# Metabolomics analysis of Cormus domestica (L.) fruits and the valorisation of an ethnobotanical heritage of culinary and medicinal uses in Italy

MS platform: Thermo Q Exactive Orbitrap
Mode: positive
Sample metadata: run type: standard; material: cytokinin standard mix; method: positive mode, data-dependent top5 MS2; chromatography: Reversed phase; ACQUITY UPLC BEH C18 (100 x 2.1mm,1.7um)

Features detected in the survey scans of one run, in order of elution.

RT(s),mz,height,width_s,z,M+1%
700,206.071,3.2e5,14,-,-
701,269.172,3.5e5,30,-,-
701,160.990,2.2e5,9,-,-
702,149.018,6.7e5,13,-,-
702,116.990,5.2e5,16,-,-
702,215.052,3.0e5,17,-,-
702,125.096,2.8e5,3,-,-
702,162.030,2.5e5,6,-,-
703,94.065,2.7e5,19,-,-
703,478.389,2.5e5,6,-,-
703,393.209,2.2e5,9,-,-
703,278.893,2.2e5,6,-,-
703,209.000,2.5e5,7,-,-
705,162.991,9.5e5,13,-,-
705,120.020,2.8e5,10,-,-
705,152.969,2.6e5,6,-,-
705,223.049,2.5e5,11,-,-
705,107.960,2.3e5,11,-,-
706,659.521,8.4e5,9,-,-
706,691.548,6.5e5,5,-,-
706,362.241,3.9e5,38,-,-
707,243.287,3.2e5,33,-,-
707,199.058,2.7e5,32,-,-
707,132.102,2.5e5,3,-,-
707,176.023,3.0e5,14,-,-
707,183.026,2.8e5,5,-,-
707,121.053,2.5e5,8,-,-
708,211.130,4.1e5,53,-,-
708,631.491,3.4e5,6,-,-
708,227.089,3.3e5,32,-,-
708,162.950,2.3e5,8,-,-
708,144.138,2.1e5,5,-,-
709,104.107,3.3e5,41,-,-
709,74.097,3.2e5,23,-,-
709,167.988,3.1e5,22,-,-
709,212.935,2.9e5,40,-,-
709,265.141,2.7e5,12,-,-
709,285.131,2.7e5,13,-,-
709,179.104,2.6e5,13,-,-
709,135.992,2.5e5,6,-,-
709,203.043,2.4e5,17,-,-
710,195.018,3.9e5,207,-,-
710,218.920,3.2e5,14,-,-
710,299.146,3.2e5,18,-,-
710,128.070,3.1e5,13,-,-
710,141.091,3.1e5,6,-,-
710,379.245,3.0e5,14,-,-
710,108.926,2.7e5,6,-,-
711,657.506,1.2e6,9,1,50
711,141.958,8.6e5,16,-,-
711,306.932,3.1e5,10,-,-
711,337.198,2.9e5,19,-,-
711,317.115,5.0e5,52,-,-
711,231.084,3.2e5,47,-,-
711,174.185,3.0e5,18,-,-
711,310.867,2.8e5,12,-,-
712,171.033,3.0e5,10,-,-
712,237.074,2.8e5,42,-,-
712,174.983,2.7e5,21,-,-
713,116.990,6.1e5,8,-,-
713,204.969,4.0e5,171,-,-
713,338.167,3.3e5,6,-,-
713,510.834,3.2e5,25,-,-
713,367.245,2.7e5,14,-,-
714,202.180,3.4e5,56,-,-
714,175.058,3.2e5,7,-,-
714,155.154,3.2e5,25,-,-
714,381.297,2.7e5,7,-,-
714,199.058,3.3e5,5,-,-
714,652.826,2.5e5,6,-,-
714,328.900,2.4e5,5,-,-
715,162.991,1.0e6,9,-,-
715,125.096,2.7e5,9,-,-
716,158.087,2.8e5,23,-,-
716,90.091,2.7e5,5,-,-
716,238.884,2.7e5,5,-,-
717,141.958,9.3e5,5,-,-
717,440.869,3.2e5,10,-,-
717,89.961,2.5e5,9,-,-
718,196.014,3.4e5,21,-,-
718,334.915,3.0e5,37,-,-
719,133.030,3.7e5,32,-,-
719,209.001,2.8e5,5,-,-
720,959.657,1.0e6,3,1,70
720,337.164,1.0e6,3,-,-
720,501.376,3.0e5,18,-,-
720,652.826,2.8e5,9,-,-
721,193.013,1.1e6,3,-,-
721,939.689,9.3e5,3,-,-
721,338.167,3.9e5,49,-,-
722,736.543,1.4e6,3,-,-
722,305.157,9.8e5,116,-,-
722,160.045,3.5e5,15,-,-
722,123.092,3.3e5,10,-,-
722,518.847,3.4e5,32,-,-
722,150.969,3.2e5,12,-,-
723,333.049,3.7e5,105,-,-
723,165.088,2.7e5,4,-,-
723,218.920,2.4e5,4,-,-
724,340.932,5.6e5,117,-,-
724,125.107,3.2e5,11,-,-
724,184.977,3.1e5,23,-,-
725,199.058,3.7e5,13,-,-
725,349.235,3.6e5,96,-,-
725,155.154,3.6e5,20,-,-
725,157.002,3.3e5,23,-,-
725,271.151,3.1e5,16,-,-
725,305.245,2.8e5,9,-,-
726,908.775,5.6e5,15,-,-
726,132.102,2.5e5,7,-,-
727,659.522,6.7e5,3,-,-
727,230.966,3.5e5,90,-,-
727,74.068,3.3e5,13,-,-
728,104.070,3.4e5,26,-,-
728,249.109,3.1e5,35,-,-
728,174.982,2.7e5,9,-,-
729,141.958,9.2e5,32,-,-
729,393.209,3.6e5,16,-,-
729,297.240,2.7e5,7,-,-
729,123.055,2.7e5,9,-,-
730,181.083,1.1e6,131,-,-
730,907.772,7.7e5,16,-,-
730,419.315,3.8e5,46,-,-
730,298.200,3.4e5,74,-,-
730,108.926,3.4e5,8,-,-
730,365.106,3.0e5,12,-,-
730,413.301,2.9e5,23,-,-
730,107.967,2.7e5,8,-,-
730,149.023,1.6e6,16,-,-
730,104.107,4.0e5,54,-,-
730,111.044,3.3e5,13,-,-
730,337.198,3.0e5,4,-,-
730,389.397,2.7e5,8,-,-
731,408.919,5.6e5,121,-,-
731,203.043,2.9e5,15,-,-
731,172.971,2.6e5,6,-,-
732,149.006,1.0e6,85,-,-
732,176.023,3.3e5,47,-,-
733,120.102,9.8e5,125,-,-
733,180.136,6.5e5,102,-,-
733,431.917,3.3e5,37,-,-
733,197.128,3.1e5,21,-,-
733,314.931,2.7e5,14,-,-
733,209.000,2.5e5,5,-,-
733,172.094,4.0e5,110,-,-
733,183.026,2.9e5,26,-,-
734,306.932,3.7e5,32,-,-
734,167.067,3.4e5,11,-,-
734,262.992,3.2e5,30,-,-
734,196.014,2.9e5,16,-,-
735,116.982,6.8e5,13,-,-
735,362.241,3.6e5,24,-,-
735,172.102,3.1e5,5,-,-
736,155.068,3.4e5,15,-,-
736,101.003,3.3e5,10,-,-
736,218.920,3.2e5,33,-,-
736,193.120,2.9e5,5,-,-
736,444.337,2.6e5,5,-,-
737,227.955,1.2e6,113,-,-
737,634.876,1.1e6,107,-,-
737,149.018,8.6e5,27,-,-
737,229.141,8.3e5,166,-,-
737,353.145,7.5e5,137,-,-
737,442.301,4.8e5,60,-,-
737,652.825,4.1e5,39,-,-
737,311.183,3.7e5,92,-,-
737,241.068,3.4e5,9,-,-
737,152.008,2.6e5,7,-,-
737,272.944,1.3e6,119,-,-
737,209.078,7.2e5,129,-,-
737,227.089,3.6e5,19,-,-
737,115.075,3.4e5,19,-,-
737,252.961,3.2e5,18,-,-
737,174.983,3.0e5,10,-,-
737,179.104,3.0e5,6,-,-
737,141.091,2.8e5,7,-,-
737,160.990,2.7e5,9,-,-
738,622.842,3.9e5,62,-,-
738,238.884,2.9e5,17,-,-
739,566.888,1.5e6,108,-,-
739,123.050,2.8e5,9,-,-
739,175.058,2.8e5,7,-,-
740,238.907,4.8e5,118,-,-
740,265.141,3.1e5,11,-,-
740,155.032,2.5e5,5,-,-
740,219.026,5.5e5,22,-,-
741,203.060,4.0e5,9,-,-
741,285.131,3.2e5,20,-,-
741,286.959,3.1e5,10,-,-
741,108.926,2.9e5,11,-,-
741,183.026,2.7e5,4,-,-
741,90.979,2.4e5,5,-,-
741,74.068,2.3e5,3,-,-
742,116.990,6.7e5,28,-,-
742,133.040,5.6e5,18,-,-
742,331.217,5.2e5,111,-,-
742,129.003,3.3e5,20,-,-
742,90.091,3.2e5,5,-,-
742,333.049,3.0e5,4,-,-
743,100.112,4.7e5,165,-,-
